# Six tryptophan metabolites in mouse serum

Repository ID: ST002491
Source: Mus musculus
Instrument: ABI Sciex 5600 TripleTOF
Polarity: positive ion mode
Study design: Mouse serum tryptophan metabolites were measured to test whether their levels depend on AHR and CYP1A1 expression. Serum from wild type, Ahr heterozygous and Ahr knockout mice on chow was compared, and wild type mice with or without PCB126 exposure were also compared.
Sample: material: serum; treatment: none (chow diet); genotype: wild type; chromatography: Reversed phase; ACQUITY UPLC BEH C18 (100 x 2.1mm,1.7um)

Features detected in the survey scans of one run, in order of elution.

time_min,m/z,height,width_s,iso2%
16.40,413.2681,3.5e2,31,-
16.40,772.6125,3.1e2,18,-
16.40,603.4046,2.4e2,26,-
16.49,664.4275,7.2e2,31,-
16.49,673.4298,5.3e2,16,-
16.49,649.4138,4.4e2,18,-
16.53,871.5465,6.5e2,23,-
16.53,703.4573,5.1e2,34,-
16.53,666.4319,4.7e2,28,-
16.53,351.2874,4.4e2,13,-
16.58,560.3704,1.4e3,13,-
16.62,576.3998,2.2e3,10,-
16.62,608.3865,9.1e2,28,-
16.62,711.6097,3.6e2,13,-
16.62,591.3822,3.5e2,10,-
16.66,937.5428,6.4e2,16,-
16.66,817.6131,4.9e2,16,-
16.66,606.4445,4.5e2,13,-
16.66,523.3562,4.2e2,23,-
16.66,482.3194,3.3e2,16,-
16.66,943.7133,2.3e2,18,-
16.71,801.5828,7.9e2,60,-
16.71,335.1231,4.8e2,39,-
16.71,497.3438,4.5e2,23,-
16.71,639.4140,3.7e2,18,-
16.75,721.5802,1.7e3,26,-
16.75,706.4572,1.3e3,10,-
16.75,813.5336,7.5e2,16,-
16.79,809.4998,8.1e2,10,-
16.79,938.5458,4.6e2,16,-
16.84,385.3433,8.6e2,60,-
16.84,814.5458,6.7e2,21,-
16.84,779.6028,5.9e2,18,-
16.84,718.4628,5.8e2,18,-
16.88,359.3136,1.6e3,21,-
16.88,482.4015,1.1e3,23,-
16.88,531.3825,8.6e2,13,-
16.88,526.4270,7.9e2,18,-
16.88,394.3516,7.5e2,16,-
16.92,438.3755,1.4e3,21,-
16.92,674.4366,1.2e3,18,-
16.92,422.3797,1.2e3,10,-
16.92,849.5622,1.1e3,21,-
16.92,675.4342,1.1e3,13,-
16.92,469.3601,9.6e2,36,-
16.92,377.3246,9.5e2,21,-
16.92,341.3034,9.3e2,28,-
16.92,371.0986,9.2e2,39,-
16.92,447.3788,8.6e2,16,-
16.92,783.6452,8.6e2,26,-
16.92,585.3826,5.7e2,16,-
16.97,309.1298,1.2e3,78,-
16.97,393.6043,1.2e3,21,-
16.97,771.6046,1.0e3,26,-
16.97,766.6232,7.9e2,39,-
16.97,776.6051,5.3e2,39,-
16.97,228.1950,4.5e2,67,-
17.01,817.6444,1.4e3,21,-
17.01,873.5615,1.2e3,31,-
17.01,777.2279,1.2e3,49,-
17.01,716.5558,1.1e3,18,-
17.01,789.5253,9.2e2,18,-
17.01,728.5197,9.0e2,36,-
17.01,476.3100,8.5e2,23,-
17.01,777.5856,8.0e2,26,-
17.01,98.9607,4.9e2,60,-
17.05,321.3140,1.4e3,26,-
17.05,864.5575,1.2e3,57,-
17.05,778.2255,1.2e3,28,-
17.05,343.6832,1.2e3,21,-
17.05,360.3198,9.7e2,28,-
17.05,820.5438,9.0e2,21,-
17.05,784.1823,8.8e2,28,-
17.05,899.6897,7.9e2,18,-
17.05,631.4819,5.7e2,21,-
17.10,725.5508,1.6e3,23,-
17.10,762.5031,1.4e3,31,-
17.10,685.4329,1.1e3,52,-
17.10,441.2037,9.9e2,21,-
17.10,744.5519,9.2e2,34,-
17.10,840.6299,8.2e2,26,-
17.10,510.2761,5.6e2,18,-
17.14,760.5597,2.2e3,57,-
17.14,789.5353,2.2e3,10,-
17.14,785.5837,1.9e3,21,-
17.14,781.1820,1.8e3,91,-
17.14,853.5433,1.4e3,75,-
17.14,487.2920,1.0e3,28,-
17.14,813.6155,1.0e3,34,-
17.14,509.3774,9.9e2,16,-
17.14,773.5881,9.4e2,21,-
17.14,880.5659,9.0e2,26,-
17.14,342.7782,8.5e2,44,-
17.14,904.5426,8.2e2,23,-
17.14,764.5601,7.8e2,16,-
17.14,887.5570,7.8e2,31,-
17.14,801.6133,7.7e2,31,-
17.14,335.1263,6.8e2,60,-
17.14,124.0861,5.3e2,111,-
17.18,789.6112,1.6e3,10,-
17.18,799.5632,1.6e3,54,-
17.18,878.5357,1.6e3,26,-
17.18,817.6285,1.5e3,23,-
17.18,740.5548,8.7e2,44,-
17.18,732.4777,8.2e2,28,-
17.18,250.1770,7.2e2,73,-
17.18,619.5154,5.8e2,16,-
17.18,213.1088,5.1e2,36,-
17.22,219.2102,1.9e3,13,-
17.22,354.1707,1.7e3,16,-
17.22,311.1510,1.6e3,10,-
17.22,483.3638,1.5e3,28,-
17.22,782.6435,1.2e3,62,-
17.22,743.5728,1.1e3,60,-
17.22,888.6389,1.0e3,47,-
17.22,578.5180,9.0e2,75,-
17.27,678.4304,2.0e3,10,-
17.27,868.5290,1.5e3,70,-
17.27,754.1403,1.4e3,47,-
17.27,564.4008,1.3e3,23,-
17.27,813.5403,1.2e3,13,-
17.27,687.5390,1.2e3,36,-
17.27,812.7727,1.1e3,39,-
17.27,663.4445,1.1e3,54,-
17.27,844.5300,1.1e3,18,-
17.27,763.5068,1.0e3,57,-
17.27,836.5298,9.8e2,41,-
17.27,617.5038,9.3e2,21,-
17.27,367.3340,6.6e2,39,-
17.31,602.4102,1.8e3,21,-
17.31,776.2259,1.7e3,83,-
17.31,342.2768,1.6e3,36,-
17.31,706.5849,1.5e3,52,-
17.31,780.2214,1.5e3,31,-
17.31,413.2639,1.4e3,47,-
17.31,676.4431,1.3e3,16,-
17.31,793.5577,1.2e3,39,-
17.31,871.5444,8.9e2,31,-
17.31,805.2589,8.5e2,75,-
17.35,789.5240,1.3e3,10,-
17.35,874.5693,1.3e3,44,-
17.35,892.5748,8.6e2,23,-
17.35,381.3501,8.1e2,34,-
17.35,744.4769,7.9e2,31,-
17.35,243.8839,6.0e2,67,-
17.40,745.5882,1.5e3,158,-
17.40,849.5638,1.5e3,18,-
17.40,820.5741,1.4e3,41,-
17.40,839.2151,1.3e3,39,-
17.40,709.2377,1.2e3,28,-
17.40,843.5827,1.1e3,18,-
17.40,391.2817,7.9e2,60,-
17.40,763.5936,6.6e2,23,-
17.40,779.2195,5.9e2,10,-
17.44,717.5740,1.8e3,44,-
17.44,806.2594,9.6e2,36,-
17.48,838.1550,1.9e3,57,-
17.48,858.5822,1.1e3,62,-
17.48,930.5635,9.4e2,31,-
17.48,546.3513,8.8e2,34,-
17.48,648.4237,8.5e2,21,-
17.53,804.2585,1.4e3,52,-
17.57,735.5909,1.2e3,13,-
17.57,675.4447,1.2e3,23,-
17.57,728.6352,1.1e3,44,-
17.57,544.3368,8.4e2,62,-
17.57,840.6445,7.5e2,16,-
17.57,579.5299,7.5e2,31,-
17.57,441.2052,6.7e2,21,-
17.57,907.5721,6.0e2,18,-
17.61,359.1658,2.1e3,8,-
17.61,838.5514,1.1e3,54,-
17.61,767.5744,1.1e3,44,-
17.61,752.5535,9.2e2,18,-
17.61,801.5175,8.7e2,18,-
17.61,521.3390,8.2e2,16,-
17.61,901.7048,7.9e2,26,-
17.61,557.4553,7.1e2,18,-
17.61,931.5679,7.0e2,18,-
17.61,371.1001,6.8e2,28,-
17.61,623.3175,6.8e2,26,-
17.66,788.5180,2.0e3,85,-
17.66,834.5858,1.6e3,85,-
17.66,783.1816,1.4e3,73,-
17.66,719.5642,1.4e3,57,-
17.66,603.5297,1.3e3,60,-
17.66,879.5419,1.1e3,21,-
17.66,782.6319,1.0e3,23,-
17.66,746.5949,8.9e2,21,-
17.66,455.3687,7.9e2,70,-
17.66,552.5005,7.7e2,16,-
17.66,776.5193,7.2e2,28,-
17.66,892.5870,6.8e2,39,-
17.66,375.9421,5.0e2,26,-
17.70,809.5728,2.1e3,44,-
17.70,583.3197,1.8e3,47,-
17.70,383.3285,1.4e3,60,-
17.70,821.5364,1.2e3,23,-
17.70,869.5341,1.1e3,13,-
17.70,807.6221,1.1e3,26,-
